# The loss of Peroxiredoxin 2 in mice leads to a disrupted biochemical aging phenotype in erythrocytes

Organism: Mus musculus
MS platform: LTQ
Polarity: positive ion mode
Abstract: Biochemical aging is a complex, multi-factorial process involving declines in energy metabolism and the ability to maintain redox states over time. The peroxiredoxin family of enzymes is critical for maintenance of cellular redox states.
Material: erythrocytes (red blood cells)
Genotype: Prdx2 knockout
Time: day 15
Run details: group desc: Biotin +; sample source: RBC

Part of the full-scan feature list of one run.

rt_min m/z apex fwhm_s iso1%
4.21 665.5 2.2e4 2 -
4.21 392.1 2.0e4 3 -
4.21 309.0 1.9e4 2 -
4.21 372.3 1.7e4 3 -
4.21 454.4 1.5e4 3 -
4.21 590.4 1.3e4 3 -
4.21 393.1 1.1e4 5 -
4.21 449.9 8.8e3 4 -
4.21 433.1 8.0e3 6 -
4.21 642.2 8.0e3 2 -
4.21 447.5 7.4e3 2 -
4.21 670.8 2.7e4 4 -
4.21 671.3 2.5e4 2 -
4.21 672.4 2.3e4 2 -
4.21 630.4 1.2e4 1 -
4.21 366.3 1.0e4 1 -
4.21 593.7 9.6e3 2 54
4.21 617.2 8.5e3 2 -
4.21 328.4 8.4e3 6 -
4.22 650.2 1.2e4 2 -
4.22 376.1 1.1e4 2 -
4.23 138.2 1.5e4 24 -
4.23 687.5 1.8e4 2 -
4.23 464.4 1.4e4 2 -
4.23 402.3 1.3e4 3 -
4.23 453.9 1.2e4 5 -
4.23 409.4 1.0e4 2 -
4.23 353.6 8.9e3 3 -
4.24 694.4 8.3e3 2 -
4.24 678.3 7.6e3 5 -
4.25 411.0 2.3e4 3 -
4.25 468.9 1.1e4 2 -
4.25 361.1 8.8e3 2 -
4.25 489.5 8.4e3 3 -
4.25 415.3 8.0e3 2 -
4.25 410.2 1.1e4 3 -
4.25 709.6 9.1e3 2 -
4.26 479.1 1.5e4 3 -
4.26 483.8 1.2e4 3 -
4.26 409.2 9.2e3 5 -
4.27 666.2 1.8e4 3 -
4.27 479.5 8.1e3 3 -
4.28 157.2 3.9e4 36 -
4.28 355.1 1.6e4 4 -
4.28 521.0 1.0e4 3 -
4.28 174.2 5.1e4 47 -
4.28 390.1 4.0e4 2 -
4.28 294.1 2.1e4 6 -
4.28 410.5 1.7e4 3 -
4.28 389.1 1.2e4 3 -
4.29 315.1 2.3e4 3 -
4.29 493.2 1.3e4 3 -
4.29 340.3 1.1e4 15 -
4.29 494.1 8.9e3 4 -
4.30 450.3 7.9e3 3 -
4.30 508.4 1.9e4 3 40
4.30 375.1 1.1e4 3 -
4.30 400.2 7.6e3 4 -
4.31 412.0 1.9e4 4 -
4.31 513.3 1.3e4 3 34
4.31 413.3 1.3e4 4 -
4.31 432.3 7.4e3 8 -
4.32 353.1 7.5e3 5 -
4.33 422.0 1.1e4 3 -
4.33 453.6 9.9e3 4 -
4.33 513.0 9.1e3 4 -
4.33 523.4 2.2e4 2 42
4.33 450.1 8.2e3 5 -
4.33 522.8 7.8e3 4 -
4.34 117.2 1.7e4 11 -
4.35 361.8 2.1e4 2 34
4.35 445.2 1.2e4 5 -
4.35 411.1 2.8e4 7 -
4.35 537.7 2.4e4 2 -
4.35 538.3 1.4e4 3 54
4.36 542.5 1.5e4 2 47
4.36 544.2 8.3e3 3 41
4.36 412.6 7.5e3 4 -
4.37 552.3 2.0e4 4 -
4.37 448.1 1.9e4 6 37
4.37 553.9 1.4e4 2 -
4.38 557.0 1.7e4 2 39
4.38 410.4 1.7e4 3 -
4.38 547.8 7.1e3 2 -
4.38 546.7 1.1e4 2 -
4.38 375.1 8.0e3 4 -
4.39 567.3 3.5e4 2 -
4.39 569.1 1.0e4 3 -
4.39 664.2 8.6e3 2 -
4.39 382.4 8.1e3 3 -
4.40 584.1 8.3e3 4 -
4.41 382.1 5.6e4 3 42
4.41 586.6 3.0e4 3 -
4.41 581.8 2.1e4 2 -
4.41 618.2 9.8e3 3 57
4.42 338.1 3.3e4 3 27
4.42 387.2 2.6e4 3 -
4.42 586.2 1.1e4 2 -
4.42 347.1 1.0e4 6 -
4.42 365.1 7.4e3 3 -
4.43 222.1 2.3e4 5 -
4.43 596.8 2.1e4 2 -
4.43 281.1 2.1e4 3 -
4.43 590.8 1.3e4 3 -
4.43 346.1 1.2e4 6 -
4.43 381.3 9.8e3 5 -
4.43 142.2 8.5e3 16 -
4.43 348.1 7.8e3 8 -
4.43 454.1 2.3e4 8 37
4.43 453.3 7.8e3 6 -
4.44 231.0 6.0e4 2 -
4.44 596.2 1.9e4 2 -
4.44 600.9 8.8e3 3 -
4.44 120.1 7.5e3 10 -
4.45 611.0 2.4e4 3 -
4.45 613.0 1.3e4 4 -
4.45 465.2 1.0e4 2 -
4.45 466.2 8.4e3 1 -
4.45 352.1 8.3e3 4 -
4.46 426.1 6.7e4 3 26
4.46 431.2 3.3e4 3 -
4.46 615.9 9.5e3 2 49
4.46 464.1 8.4e3 3 -
4.46 377.6 7.5e3 5 -
4.46 504.1 2.1e4 2 33
4.46 315.2 2.1e4 5 -
4.46 614.3 1.2e4 2 -
4.46 443.6 8.2e3 5 -
4.47 630.5 1.0e4 3 -
4.48 640.6 2.1e4 2 -
4.48 634.5 1.0e4 4 -
4.48 320.1 8.3e3 11 -
4.48 485.1 7.4e3 3 -
4.48 220.0 4.9e4 3 -
4.48 192.1 3.2e4 3 -
4.48 635.1 1.2e4 3 -
4.48 372.4 8.7e3 3 -
4.48 449.7 8.1e3 6 -
4.49 411.3 3.4e4 8 33
4.49 470.2 3.4e4 3 33
4.49 475.3 1.5e4 2 -
4.49 655.3 1.5e4 3 -
4.49 538.4 1.4e4 3 -
4.49 522.3 1.0e4 2 -
4.49 645.0 8.2e3 2 55
4.50 402.4 1.7e4 3 -
4.50 405.1 1.6e4 3 -
4.50 122.2 1.1e4 12 -
4.50 495.9 9.8e3 3 -
4.50 535.7 8.7e3 3 -
4.50 486.2 8.4e3 3 -
4.50 512.2 8.2e3 2 -
4.51 404.1 1.9e4 2 -
4.51 409.2 1.8e4 6 -
4.51 408.4 1.0e4 22 -
4.51 403.3 9.9e3 5 -
4.51 453.0 7.9e3 4 -
4.51 429.2 7.5e3 6 -
4.51 504.0 2.9e4 3 33
4.51 507.1 1.4e4 1 -
4.52 669.9 1.4e4 3 -
4.52 519.4 1.4e4 2 -
4.52 517.5 9.2e3 3 -
4.52 521.6 7.2e3 5 -
4.53 689.5 7.1e3 3 33
4.54 214.2 3.4e4 3 -
4.54 270.1 3.1e4 3 -
4.54 528.9 1.5e4 2 -
4.54 699.1 1.2e4 4 -
4.54 524.5 8.9e3 3 -
4.54 236.0 2.8e4 4 -
4.54 525.4 1.1e4 3 46
4.54 363.2 7.8e3 3 -
4.54 529.3 7.4e3 4 -
4.55 540.1 2.4e4 2 30
4.55 384.2 1.9e4 5 -
4.55 343.2 1.9e4 4 -
4.55 342.2 1.5e4 3 -
4.55 714.2 1.0e4 2 -
4.55 578.1 7.9e3 7 -
4.55 702.4 7.5e3 3 -
4.56 542.2 1.4e4 2 56
4.56 555.3 8.2e3 4 -
4.56 364.2 7.2e3 6 -
4.57 210.1 6.4e4 3 -
4.57 232.1 4.3e4 3 -
4.57 269.0 4.3e4 2 -
4.57 551.1 1.4e4 2 -
4.57 743.4 1.2e4 3 -
4.57 416.3 1.1e4 5 -
4.57 341.1 1.1e4 6 -
4.57 310.2 1.0e4 11 -
4.57 381.3 8.9e3 7 -
4.57 547.8 7.8e3 3 55
4.58 208.2 4.8e4 4 -
4.58 233.2 4.7e4 2 -
4.58 267.2 3.6e4 2 -
4.58 433.5 2.3e4 2 -
4.58 562.1 1.9e4 2 -
4.58 115.2 1.7e4 29 -
